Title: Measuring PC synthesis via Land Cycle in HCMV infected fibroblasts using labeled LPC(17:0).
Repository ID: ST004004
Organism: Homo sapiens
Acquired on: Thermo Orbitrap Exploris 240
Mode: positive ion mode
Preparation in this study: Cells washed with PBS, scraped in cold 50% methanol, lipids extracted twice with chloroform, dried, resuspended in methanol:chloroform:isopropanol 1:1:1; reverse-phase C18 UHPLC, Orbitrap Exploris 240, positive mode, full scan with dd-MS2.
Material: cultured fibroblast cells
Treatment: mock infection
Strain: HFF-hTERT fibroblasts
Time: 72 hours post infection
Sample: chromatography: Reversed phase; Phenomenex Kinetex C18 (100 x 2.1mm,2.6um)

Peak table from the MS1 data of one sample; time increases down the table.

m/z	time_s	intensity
764.5582	466	7.5e5
1200.7759	466	6.6e5
718.5386	466	5.4e5
1462.1188	466	5.3e5
803.6637	466	5.1e5
1235.9075	466	4.8e5
1426.0617	466	3.8e5
1492.0930	466	3.0e5
1181.7682	466	3.0e5
959.7230	466	2.0e5
1182.7651	467	9.3e5
1538.1481	467	4.6e5
818.5929	467	4.3e5
1472.1043	467	4.2e5
1116.7791	467	4.1e5
815.5623	467	4.0e5
781.5550	467	3.8e5
756.6350	467	3.8e5
1172.7425	467	3.1e5
789.5468	467	3.1e5
597.5088	467	3.0e5
641.5461	467	2.8e5
886.6322	467	2.8e5
858.5983	467	6.9e5
1454.0964	467	4.0e5
740.4982	467	2.8e5
782.6041	468	6.7e5
781.6192	469	7.0e5
1194.8179	469	6.3e5
747.5109	469	3.2e5
816.6280	469	2.9e5
489.2248	469	2.9e5
705.5266	469	2.8e5
1536.1315	469	2.5e5
502.2926	469	2.3e5
1431.0977	469	2.5e5
568.5662	470	6.2e5
742.5367	470	5.1e5
563.4281	470	2.6e5
1456.1046	470	1.9e5
611.5398	470	1.6e5
535.4720	470	1.3e5
804.6318	470	5.7e5
654.6025	470	1.4e5
537.1656	470	1.1e5
782.6498	471	5.8e5
570.5090	471	3.9e5
1478.0897	471	1.8e5
772.5236	472	4.0e5
1132.7695	472	3.9e5
554.5505	472	2.5e5
816.5495	472	2.3e5
820.5233	472	2.3e5
1110.7877	472	4.3e5
587.5394	472	3.1e5
1503.0966	472	2.3e5
1481.1143	472	2.2e5
400.1812	472	1.7e5
902.5862	472	1.7e5
607.4335	473	8.5e5
822.5984	473	8.3e5
1183.7874	473	3.2e5
866.5888	473	2.2e5
738.5415	473	1.6e5
613.5149	474	8.2e5
844.6065	474	7.2e5
823.6669	474	6.3e5
569.4771	474	6.0e5
1504.1107	474	5.2e5
600.5198	474	4.3e5
796.5232	474	4.1e5
668.5825	474	4.0e5
821.5898	474	3.8e5
1159.9298	474	3.7e5
1563.1249	474	3.7e5
1547.1239	474	3.4e5
822.6577	474	3.4e5
1525.1335	474	2.8e5
1561.1144	474	2.5e5
502.4102	474	2.1e5
852.5708	474	1.9e5
681.5818	474	1.9e5
1520.0998	474	6.9e5
1160.8006	474	5.5e5
1537.1147	474	4.3e5
1530.1345	474	4.1e5
1544.1053	474	3.8e5
1550.1334	474	3.2e5
608.5248	474	2.7e5
1568.1008	474	2.5e5
871.6897	475	4.2e5
1474.1222	475	3.5e5
1153.8302	475	3.3e5
851.6349	475	2.9e5
704.5796	475	2.4e5
526.3163	475	2.4e5
1356.9085	475	6.9e5
968.7004	475	6.8e5
667.6712	475	6.7e5
790.5330	475	6.3e5
1475.1257	475	5.4e5
836.6709	475	5.1e5
1137.8050	475	4.8e5
1562.1329	475	4.1e5
1532.1574	475	3.5e5
784.5231	475	3.4e5
802.5736	475	3.0e5
1159.7895	475	2.8e5
736.6117	475	2.0e5
692.6194	475	1.9e5
377.2153	475	1.8e5
1144.7689	476	5.6e5
588.5324	476	4.8e5
531.4447	476	3.3e5
1508.1643	476	2.8e5
1531.1355	476	2.7e5
1526.1219	476	2.5e5
1527.6248	476	2.2e5
1542.6163	476	2.1e5
833.2400	476	2.0e5
560.4788	476	1.8e5
1387.8726	477	6.0e5
1293.8776	477	5.1e5
1536.1102	477	3.4e5
1548.1320	477	3.4e5
814.5334	477	3.2e5
733.5934	477	3.2e5
437.2727	477	2.7e5
623.5821	477	1.7e5
735.6080	477	5.6e5
889.6501	477	4.9e5
1542.1449	477	4.8e5
809.6712	477	4.1e5
717.5622	478	7.1e5
1556.1592	478	6.4e5
850.6314	478	6.4e5
1365.8949	478	5.0e5
1564.1374	478	5.0e5
819.6060	478	4.6e5
419.2621	478	2.0e5
662.6080	478	8.1e5
1170.7856	478	4.6e5
799.6328	478	2.7e5
817.5781	478	2.4e5
285.2425	478	2.2e5
801.0669	478	2.1e5
800.5575	479	9.4e5
1148.8024	479	7.4e5
808.6661	479	7.2e5
563.4642	479	7.1e5
818.5659	479	6.7e5
830.6469	479	4.6e5
1074.8582	479	2.0e5
784.6205	480	5.0e5
1584.1908	480	2.1e5
523.5194	480	5.0e5
738.5406	480	3.8e5
872.5681	480	3.7e5
831.6951	480	3.5e5
1561.1998	480	3.2e5
398.3629	480	3.0e5
841.5788	480	2.5e5
279.1589	480	2.5e5
705.5264	480	2.1e5
763.7292	480	2.0e5
826.5747	481	8.5e5
813.5474	481	5.2e5
419.3154	481	3.4e5
784.6658	481	2.9e5
946.5735	481	2.6e5
817.5512	481	2.5e5
866.5891	481	2.4e5
832.6538	482	9.3e5
800.1079	482	6.6e5
860.6147	482	6.2e5
823.6039	482	5.9e5
761.6229	482	4.2e5
775.6309	482	3.2e5
502.3525	482	3.2e5
834.5244	482	2.7e5
870.6225	482	2.6e5
745.5611	482	2.3e5
780.5544	482	2.0e5
464.2644	482	1.7e5
777.6196	482	9.2e5
888.6475	482	7.1e5
895.5765	482	4.7e5
822.1242	482	4.4e5
868.5563	482	4.3e5
828.6924	482	3.6e5
489.4155	482	1.5e5
586.4520	482	1.4e5
806.5685	483	5.6e5
574.5558	483	2.5e5
818.6463	484	6.0e5
796.6659	484	5.2e5
816.5483	484	2.7e5
634.5409	485	3.4e5
718.6345	485	2.1e5
616.5391	485	1.8e5
